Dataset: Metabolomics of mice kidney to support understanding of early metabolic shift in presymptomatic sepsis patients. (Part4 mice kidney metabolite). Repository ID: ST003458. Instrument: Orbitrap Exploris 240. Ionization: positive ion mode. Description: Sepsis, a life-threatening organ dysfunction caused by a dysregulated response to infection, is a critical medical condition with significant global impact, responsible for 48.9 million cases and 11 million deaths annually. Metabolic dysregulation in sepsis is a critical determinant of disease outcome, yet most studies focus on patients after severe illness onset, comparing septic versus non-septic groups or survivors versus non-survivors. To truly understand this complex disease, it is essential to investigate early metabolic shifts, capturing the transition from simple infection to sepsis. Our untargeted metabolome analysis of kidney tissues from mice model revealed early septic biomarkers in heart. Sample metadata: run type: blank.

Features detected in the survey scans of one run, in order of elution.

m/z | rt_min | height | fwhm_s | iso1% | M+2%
239.200 | 10.14 | 7.3e4 | 9 | - | -
207.174 | 10.14 | 7.0e4 | 27 | - | -
250.214 | 10.15 | 1.7e5 | 5 | - | -
89.964 | 10.15 | 7.2e4 | 10 | - | -
172.170 | 10.15 | 6.3e4 | 8 | - | -
135.102 | 10.15 | 5.5e4 | 7 | - | -
321.240 | 10.17 | 1.3e5 | 13 | - | -
179.107 | 10.17 | 8.6e4 | 131 | - | -
139.075 | 10.18 | 7.6e4 | 30 | - | -
134.959 | 10.18 | 7.4e4 | 33 | - | -
315.134 | 10.18 | 6.8e4 | 30 | - | -
593.443 | 10.18 | 6.7e4 | 5 | - | -
88.022 | 10.18 | 6.3e4 | 8 | - | -
185.154 | 10.18 | 6.3e4 | 7 | - | -
158.964 | 10.18 | 6.2e4 | 16 | - | -
454.767 | 10.18 | 5.8e4 | 6 | - | -
177.956 | 10.19 | 5.2e4 | 7 | - | -
447.418 | 10.20 | 8.0e4 | 40 | - | -
267.231 | 10.20 | 7.3e4 | 25 | - | -
495.224 | 10.20 | 7.3e4 | 20 | - | -
319.284 | 10.20 | 7.0e4 | 16 | - | -
427.378 | 10.20 | 7.0e4 | 3 | - | -
235.206 | 10.20 | 6.7e4 | 4 | - | -
281.912 | 10.20 | 6.6e4 | 26 | - | -
656.401 | 10.20 | 6.0e4 | 4 | - | -
87.084 | 10.21 | 2.0e5 | 28 | - | -
670.233 | 10.21 | 7.5e4 | 42 | - | -
129.048 | 10.21 | 6.2e4 | 5 | - | -
268.227 | 10.21 | 5.9e4 | 5 | - | -
303.289 | 10.22 | 1.3e5 | 4 | - | -
320.316 | 10.22 | 1.2e5 | 3 | - | -
586.453 | 10.22 | 9.2e4 | 3 | - | -
387.322 | 10.22 | 8.5e4 | 3 | - | -
233.175 | 10.22 | 6.5e4 | 12 | - | -
542.427 | 10.23 | 1.1e5 | 3 | - | -
93.070 | 10.23 | 7.3e4 | 16 | - | -
365.303 | 10.24 | 6.4e4 | 3 | - | -
193.159 | 10.24 | 6.2e4 | 4 | - | -
207.159 | 10.24 | 6.1e4 | 17 | - | -
332.291 | 10.24 | 5.4e4 | 5 | - | -
498.400 | 10.25 | 1.0e5 | 3 | - | -
154.123 | 10.25 | 7.5e4 | 9 | - | -
488.660 | 10.25 | 6.3e4 | 3 | - | -
237.148 | 10.25 | 6.2e4 | 11 | - | -
127.075 | 10.25 | 6.0e4 | 14 | - | -
313.310 | 10.25 | 5.7e4 | 7 | - | -
193.970 | 10.25 | 5.3e4 | 4 | - | -
283.225 | 10.26 | 8.1e4 | 7 | - | -
653.406 | 10.26 | 7.5e4 | 20 | - | -
385.154 | 10.28 | 4.4e5 | 4 | 29 | -
305.269 | 10.28 | 1.4e5 | 4 | - | -
394.215 | 10.28 | 1.4e5 | 4 | - | -
401.128 | 10.28 | 1.3e5 | 3 | - | -
454.374 | 10.28 | 1.1e5 | 3 | - | -
97.101 | 10.28 | 7.7e4 | 30 | - | -
469.296 | 10.28 | 7.7e4 | 20 | - | -
318.264 | 10.28 | 7.4e4 | 20 | - | -
67.054 | 10.28 | 6.4e4 | 12 | - | -
295.226 | 10.28 | 6.1e4 | 18 | - | -
601.374 | 10.28 | 6.0e4 | 11 | - | -
194.115 | 10.29 | 4.8e5 | 6 | - | -
527.403 | 10.29 | 1.8e5 | 17 | - | -
311.295 | 10.29 | 1.4e5 | 7 | - | -
352.246 | 10.29 | 1.3e5 | 4 | - | -
408.229 | 10.29 | 9.5e4 | 3 | - | -
344.316 | 10.29 | 8.7e4 | 3 | - | -
183.174 | 10.29 | 8.5e4 | 30 | - | -
410.348 | 10.29 | 7.7e4 | 3 | - | -
300.290 | 10.29 | 7.5e4 | 39 | - | -
119.086 | 10.29 | 7.2e4 | 9 | - | -
675.419 | 10.29 | 5.8e4 | 4 | - | -
283.263 | 10.30 | 4.1e5 | 171 | - | -
587.869 | 10.30 | 1.1e5 | 32 | - | -
281.210 | 10.30 | 1.0e5 | 13 | - | -
213.160 | 10.30 | 9.8e4 | 53 | - | -
188.128 | 10.30 | 8.4e4 | 46 | - | -
143.107 | 10.30 | 7.0e4 | 24 | - | -
187.133 | 10.30 | 6.8e4 | 18 | - | -
350.327 | 10.30 | 6.1e4 | 7 | - | -
142.086 | 10.30 | 5.9e4 | 7 | - | -
135.080 | 10.31 | 8.6e4 | 6 | - | -
157.083 | 10.31 | 7.4e4 | 3 | - | -
634.453 | 10.31 | 6.6e4 | 4 | - | -
265.216 | 10.31 | 6.2e4 | 4 | - | -
265.253 | 10.32 | 9.9e4 | 18 | - | -
600.698 | 10.32 | 8.7e4 | 73 | - | -
225.185 | 10.32 | 8.4e4 | 5 | - | -
593.443 | 10.32 | 6.8e4 | 4 | - | -
285.206 | 10.32 | 6.5e4 | 19 | - | -
143.070 | 10.32 | 6.4e4 | 17 | - | -
141.001 | 10.32 | 5.4e4 | 10 | - | -
527.905 | 10.33 | 1.2e5 | 22 | - | -
399.272 | 10.33 | 1.1e5 | 6 | - | -
284.267 | 10.33 | 8.3e4 | 54 | - | -
488.660 | 10.33 | 8.0e4 | 11 | - | -
244.227 | 10.33 | 5.8e4 | 12 | - | -
87.082 | 10.34 | 4.7e5 | 3 | - | -
760.464 | 10.34 | 7.7e4 | 22 | - | -
479.371 | 10.34 | 7.3e4 | 57 | - | -
467.875 | 10.34 | 6.3e4 | 9 | - | -
440.268 | 10.34 | 6.1e4 | 15 | - | -
414.270 | 10.35 | 6.7e4 | 6 | - | -
386.136 | 10.36 | 8.5e4 | 14 | - | -
88.022 | 10.36 | 6.0e4 | 5 | - | -
114.055 | 10.36 | 5.5e4 | 5 | - | -
631.393 | 10.37 | 8.1e4 | 36 | - | -
149.961 | 10.37 | 6.7e4 | 9 | - | -
257.248 | 10.37 | 6.1e4 | 6 | - | -
526.432 | 10.39 | 7.4e4 | 30 | - | -
99.080 | 10.39 | 7.1e4 | 10 | - | -
144.102 | 10.39 | 6.9e4 | 4 | - | -
127.112 | 10.40 | 1.2e5 | 13 | - | -
491.309 | 10.40 | 1.0e5 | 28 | - | -
153.127 | 10.40 | 7.2e4 | 26 | - | -
848.515 | 10.40 | 6.2e4 | 5 | - | -
215.070 | 10.40 | 5.7e4 | 8 | - | -
463.342 | 10.41 | 1.0e5 | 6 | - | -
249.206 | 10.41 | 8.0e4 | 55 | - | -
287.269 | 10.41 | 6.7e4 | 20 | - | -
485.357 | 10.41 | 6.4e4 | 5 | - | -
364.342 | 10.42 | 3.7e5 | 5 | 24 | -
444.299 | 10.42 | 3.0e5 | 4 | - | -
449.255 | 10.42 | 1.6e5 | 4 | - | -
487.211 | 10.42 | 1.3e5 | 4 | - | -
321.240 | 10.42 | 8.6e4 | 3 | - | -
624.237 | 10.42 | 8.0e4 | 58 | - | -
471.237 | 10.43 | 2.7e5 | 5 | - | -
347.316 | 10.43 | 1.2e5 | 4 | - | -
347.125 | 10.43 | 8.0e4 | 100 | - | -
672.411 | 10.43 | 5.6e4 | 7 | - | -
684.203 | 10.43 | 5.4e4 | 6 | - | -
441.330 | 10.44 | 1.1e5 | 15 | - | -
359.243 | 10.44 | 5.8e4 | 10 | - | -
309.937 | 10.44 | 5.5e4 | 6 | - | -
111.044 | 10.44 | 5.3e4 | 7 | - | -
287.149 | 10.45 | 7.5e4 | 30 | - | -
455.289 | 10.45 | 7.3e4 | 4 | - | -
237.185 | 10.45 | 6.7e4 | 20 | - | -
369.384 | 10.45 | 6.4e4 | 7 | - | -
129.048 | 10.45 | 6.2e4 | 13 | - | -
336.311 | 10.45 | 4.9e4 | 6 | - | -
355.070 | 10.46 | 8.6e4 | 3 | - | -
609.881 | 10.46 | 7.7e4 | 9 | - | -
319.284 | 10.46 | 6.5e4 | 11 | - | -
135.102 | 10.46 | 6.3e4 | 10 | - | -
193.159 | 10.46 | 6.1e4 | 6 | - | -
403.128 | 10.47 | 1.7e5 | 5 | - | -
177.956 | 10.47 | 6.5e4 | 6 | - | -
229.143 | 10.47 | 5.9e4 | 8 | - | -
172.170 | 10.48 | 7.0e4 | 13 | - | -
548.452 | 10.48 | 6.6e4 | 21 | - | -
528.768 | 10.48 | 6.2e4 | 4 | - | -
135.969 | 10.48 | 5.7e4 | 5 | - | -
570.458 | 10.48 | 5.6e4 | 9 | - | -
505.390 | 10.50 | 1.5e5 | 17 | 63 | -
446.802 | 10.50 | 8.2e4 | 13 | - | -
131.070 | 10.50 | 7.7e4 | 30 | - | -
601.375 | 10.50 | 7.0e4 | 5 | - | -
157.083 | 10.50 | 6.7e4 | 13 | - | -
193.970 | 10.50 | 6.0e4 | 10 | - | -
211.094 | 10.50 | 5.7e4 | 5 | - | -
228.232 | 10.51 | 3.9e5 | 8 | - | -
608.384 | 10.51 | 6.2e4 | 6 | - | -
631.894 | 10.51 | 6.2e4 | 6 | - | -
207.159 | 10.51 | 5.7e4 | 9 | - | -
733.551 | 10.52 | 1.0e5 | 8 | - | -
315.253 | 10.52 | 6.4e4 | 5 | - | -
141.001 | 10.52 | 5.8e4 | 7 | - | -
244.227 | 10.53 | 7.5e4 | 9 | - | -
168.102 | 10.53 | 6.6e4 | 11 | - | -
688.521 | 10.54 | 3.5e5 | 5 | 45 | -
314.269 | 10.54 | 1.5e5 | 5 | - | -
427.378 | 10.54 | 8.9e4 | 38 | - | -
695.500 | 10.54 | 5.8e4 | 6 | - | -
197.154 | 10.55 | 6.9e4 | 33 | - | -
477.803 | 10.55 | 5.8e4 | 3 | - | -
515.263 | 10.56 | 2.3e5 | 4 | - | -
493.281 | 10.56 | 2.0e5 | 5 | - | -
279.232 | 10.56 | 1.6e5 | 7 | - | -
213.185 | 10.56 | 9.1e4 | 40 | - | -
350.326 | 10.56 | 7.7e4 | 6 | - | -
261.221 | 10.56 | 7.2e4 | 5 | - | -
533.341 | 10.56 | 5.8e4 | 5 | - | -
322.210 | 10.56 | 5.3e4 | 5 | - | -
408.368 | 10.57 | 3.8e5 | 5 | 30 | -
531.237 | 10.57 | 1.1e5 | 3 | - | -
391.342 | 10.57 | 8.7e4 | 3 | - | -
119.085 | 10.57 | 7.6e4 | 9 | - | -
253.142 | 10.57 | 7.0e4 | 20 | - | -
127.075 | 10.58 | 6.6e4 | 14 | - | -
223.206 | 10.59 | 6.2e4 | 3 | - | -
379.238 | 10.61 | 3.7e5 | 5 | 29 | -
250.086 | 10.61 | 2.7e5 | 5 | - | -
362.212 | 10.61 | 1.7e5 | 4 | - | -
384.194 | 10.61 | 1.4e5 | 3 | - | -
579.362 | 10.61 | 1.0e5 | 24 | - | -
99.080 | 10.61 | 8.5e4 | 37 | - | -
564.359 | 10.61 | 8.4e4 | 21 | - | -
804.488 | 10.61 | 6.7e4 | 7 | - | -
285.279 | 10.61 | 6.4e4 | 5 | - | -
